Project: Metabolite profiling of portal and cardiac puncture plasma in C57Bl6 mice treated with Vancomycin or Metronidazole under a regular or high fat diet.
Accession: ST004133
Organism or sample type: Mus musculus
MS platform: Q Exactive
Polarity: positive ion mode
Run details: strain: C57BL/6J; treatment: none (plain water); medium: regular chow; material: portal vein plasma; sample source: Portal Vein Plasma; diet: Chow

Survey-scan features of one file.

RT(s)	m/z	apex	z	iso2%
110	448.250	9.1e5	-	-
110	494.293	4.6e5	-	-
110	285.131	3.3e5	-	-
110	269.135	1.9e6	-	-
110	248.184	8.7e5	-	-
110	73.264	7.2e5	-	-
110	480.277	6.9e5	-	-
110	235.131	5.6e5	-	-
110	388.193	5.6e5	-	-
110	208.168	4.0e5	-	-
110	223.095	3.4e5	-	-
111	231.158	2.6e6	1	-
111	95.085	1.3e6	-	-
111	234.132	1.1e6	-	-
111	445.240	8.6e5	-	-
111	251.126	8.1e5	-	-
111	345.188	6.4e5	-	-
111	277.141	4.6e5	-	-
111	79.054	4.4e5	-	-
111	243.058	4.2e5	-	-
111	547.345	3.9e5	-	-
111	342.195	3.5e5	-	-
111	387.178	3.1e6	1	-
111	325.115	7.9e5	-	-
111	346.256	7.8e5	-	-
111	394.204	7.3e5	-	-
111	179.106	7.2e5	-	-
111	359.167	6.3e5	-	-
111	796.606	5.9e5	1	-
111	153.090	3.4e6	1	-
111	242.137	3.2e6	-	-
111	283.188	3.2e6	1	-
111	404.204	2.7e6	1	-
111	323.181	1.1e6	-	-
111	207.100	6.8e5	-	-
111	420.220	5.8e5	-	-
111	266.005	5.2e5	-	-
111	261.147	4.0e5	-	-
111	147.064	3.6e5	-	-
111	612.248	3.5e5	-	-
